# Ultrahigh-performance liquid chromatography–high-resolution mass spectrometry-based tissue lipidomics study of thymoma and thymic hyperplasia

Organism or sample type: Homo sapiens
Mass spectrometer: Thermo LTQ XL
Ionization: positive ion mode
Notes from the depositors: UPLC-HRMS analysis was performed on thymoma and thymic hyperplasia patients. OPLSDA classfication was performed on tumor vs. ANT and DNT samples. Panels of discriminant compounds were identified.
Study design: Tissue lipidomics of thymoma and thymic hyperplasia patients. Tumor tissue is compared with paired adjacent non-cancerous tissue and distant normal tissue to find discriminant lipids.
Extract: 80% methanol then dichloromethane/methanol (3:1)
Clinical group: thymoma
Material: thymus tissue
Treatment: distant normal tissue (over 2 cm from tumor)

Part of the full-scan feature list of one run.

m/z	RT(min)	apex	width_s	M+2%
738.542	8.82	1.9e4	14	-
787.670	8.82	9.0e3	13	-
760.635	8.82	4.4e3	20	-
760.651	8.82	4.0e3	6	-
384.317	8.82	3.8e3	14	-
676.679	8.82	3.5e3	69	-
286.238	8.82	3.4e3	20	-
488.394	8.82	3.0e3	15	-
315.530	8.82	3.0e3	10	-
786.492	8.83	7.4e3	17	-
786.479	8.83	7.2e3	8	-
870.551	8.83	5.6e3	20	-
786.770	8.83	3.3e3	12	-
970.556	8.83	3.3e3	16	-
841.576	8.83	3.1e3	17	-
786.568	8.85	4.5e4	12	-
338.333	8.85	1.3e4	3	-
902.568	8.85	6.5e3	15	-
384.365	8.85	6.0e3	21	-
429.474	8.85	4.8e3	5	-
764.639	8.85	4.4e3	28	-
408.335	8.85	4.2e3	13	-
806.075	8.85	3.8e3	10	-
790.670	8.87	5.3e3	27	-
966.317	8.87	4.3e3	10	-
385.363	8.87	3.6e3	21	-
178.037	8.87	3.3e3	40	-
618.444	8.87	3.2e3	10	-
241.581	8.87	3.1e3	10	-
199.961	8.88	9.4e3	14	-
942.559	8.88	4.4e3	8	-
429.377	8.88	4.0e3	30	-
825.558	8.88	3.4e3	15	-
786.784	8.90	3.7e3	11	-
426.321	8.90	3.0e3	7	-
786.573	8.92	2.1e4	13	-
198.090	8.92	1.2e4	12	-
540.534	8.92	1.1e4	12	-
428.336	8.92	6.8e3	70	-
429.369	8.92	5.4e3	11	-
788.645	8.92	4.5e3	15	-
840.572	8.92	4.4e3	20	-
787.685	8.92	4.0e3	6	-
312.017	8.92	3.8e3	46	-
740.521	8.92	3.6e3	9	-
161.107	8.92	3.6e3	23	-
174.055	8.92	3.5e3	23	-
675.675	8.93	6.5e3	26	-
212.149	8.93	5.8e3	12	-
799.839	8.93	5.5e3	39	-
660.555	8.93	4.0e3	17	-
748.584	8.95	1.0e4	17	-
550.627	8.95	4.6e3	16	-
429.480	8.95	4.4e3	9	-
809.597	8.95	4.1e3	10	-
328.284	8.95	3.5e3	7	-
113.071	8.95	3.5e3	30	-
409.018	8.95	3.1e3	4	-
658.540	8.97	1.3e4	11	-
429.392	8.97	9.3e3	40	36
199.963	8.97	9.2e3	15	-
384.328	8.97	5.2e3	25	-
794.567	8.98	1.1e4	13	-
338.334	8.98	7.0e3	7	-
790.532	8.98	5.0e3	16	-
686.571	8.98	3.8e3	10	-
852.507	8.98	3.5e3	9	-
661.559	8.98	3.3e3	9	-
787.584	9.00	1.7e4	8	-
429.396	9.00	1.6e4	10	-
429.415	9.00	1.2e4	33	-
385.359	9.00	4.1e3	22	-
596.523	9.00	3.2e3	9	-
684.555	9.01	3.7e3	11	-
384.329	9.03	6.1e3	7	-
383.400	9.03	3.0e3	15	-
129.102	9.05	3.8e3	25	-
384.337	9.06	1.2e4	18	-
172.153	9.06	6.4e3	9	-
339.333	9.08	3.6e3	33	-
117.102	9.08	3.5e3	43	-
429.426	9.08	3.4e3	7	-
296.186	9.08	3.2e3	34	-
734.623	9.10	3.4e3	19	-
836.625	9.12	3.5e3	10	-
736.542	9.13	3.8e3	23	-
146.081	9.13	3.6e3	96	-
338.319	9.13	3.3e3	19	-
168.016	9.13	3.0e3	72	-
733.621	9.15	6.7e3	17	-
198.093	9.18	1.1e4	15	-
284.295	9.18	3.3e3	22	-
338.325	9.20	4.4e3	19	-
429.486	9.20	4.0e3	7	-
787.583	9.22	5.8e3	12	-
786.537	9.22	4.5e3	17	-
778.561	9.22	3.7e3	11	-
384.336	9.23	1.4e4	30	-
786.655	9.25	4.5e3	13	-
330.264	9.25	3.2e3	66	-
338.333	9.27	6.0e3	15	-
776.558	9.28	4.1e4	12	-
199.966	9.28	7.8e3	19	-
444.423	9.28	3.6e3	25	-
712.233	9.30	6.4e3	15	-
151.096	9.30	3.3e3	29	-
836.614	9.32	1.4e4	15	-
744.608	9.32	6.2e3	18	-
338.328	9.32	5.1e3	6	-
338.319	9.32	4.8e3	8	-
151.061	9.32	4.6e3	16	-
1185.042	9.32	4.1e3	20	-
284.331	9.32	3.9e3	26	-
239.147	9.32	3.4e3	57	-
714.542	9.33	2.3e4	15	-
905.935	9.33	2.2e4	14	-
198.087	9.33	1.1e4	8	-
786.574	9.33	9.5e3	15	-
384.370	9.33	6.0e3	40	-
786.533	9.33	5.3e3	30	-
713.234	9.33	5.0e3	10	-
180.081	9.33	4.5e3	76	-
152.070	9.35	8.8e3	15	-
429.371	9.35	5.4e3	7	-
907.944	9.35	4.6e3	13	-
384.373	9.35	4.1e3	7	-
787.647	9.35	4.0e3	14	-
747.562	9.37	8.1e3	11	-
199.962	9.37	6.7e3	10	-
100.075	9.37	5.7e3	7	-
118.122	9.37	3.3e3	30	-
790.671	9.37	3.0e3	29	-
748.584	9.38	1.4e4	17	-
429.392	9.38	8.2e3	19	-
684.176	9.38	4.2e3	6	-
231.971	9.38	4.1e3	43	-
360.362	9.38	3.0e3	21	-
906.940	9.40	1.4e4	12	-
688.205	9.40	1.1e4	13	-
384.333	9.40	1.1e4	9	-
721.643	9.40	4.7e3	21	-
860.521	9.40	3.8e3	12	-
151.035	9.42	1.2e4	106	-
199.964	9.42	8.0e3	28	-
429.423	9.42	5.8e3	15	-
384.324	9.42	4.2e3	29	-
128.070	9.42	3.1e3	45	-
794.604	9.43	2.0e4	14	22
429.418	9.43	1.4e4	9	-
766.533	9.43	7.0e3	17	-
686.218	9.43	5.7e3	17	-
522.610	9.43	4.5e3	15	-
102.124	9.43	4.0e3	20	-
476.305	9.43	3.5e3	13	-
430.397	9.43	3.2e3	6	-
198.090	9.45	1.2e4	11	-
283.019	9.45	4.7e3	31	-
429.513	9.45	4.4e3	7	-
799.847	9.45	4.4e3	52	-
603.505	9.45	4.3e3	20	-
385.341	9.45	4.2e3	23	-
828.506	9.45	3.4e3	14	-
428.391	9.45	3.2e3	18	-
766.545	9.47	4.0e3	10	-
966.400	9.47	3.9e3	7	-
778.574	9.48	9.3e3	16	-
199.965	9.48	7.2e3	9	-
116.081	9.50	8.6e3	100	-
384.364	9.50	4.4e3	6	-
161.107	9.52	3.5e3	11	-
338.329	9.53	7.2e3	5	-
770.570	9.53	4.4e3	26	-
743.578	9.53	3.4e3	17	-
775.603	9.55	1.0e4	19	-
792.563	9.55	6.2e3	31	-
782.569	9.55	3.1e3	14	-
199.959	9.59	4.5e3	12	-
161.071	9.60	3.9e3	24	-
455.420	9.60	3.4e3	48	-
774.600	9.62	2.5e4	19	-
383.400	9.64	3.5e3	32	-
384.384	9.64	3.1e3	20	-
811.617	9.65	3.8e3	6	-
146.117	9.65	3.3e3	52	-
339.332	9.65	3.3e3	29	-
776.606	9.65	3.1e3	17	-
119.089	9.67	3.8e3	7	-
812.541	9.67	3.2e3	11	-
686.571	9.67	3.0e3	31	-
384.364	9.69	6.7e3	11	-
558.508	9.69	4.4e3	12	-
299.306	9.69	3.1e3	45	-
198.092	9.71	8.7e3	7	-
721.592	9.74	2.3e4	16	-
283.283	9.74	3.5e3	64	-
429.372	9.76	3.6e3	14	-
129.102	9.76	3.6e3	27	-
111.055	9.76	3.5e3	63	-
428.392	9.76	3.1e3	13	-
704.581	9.76	3.0e3	12	-
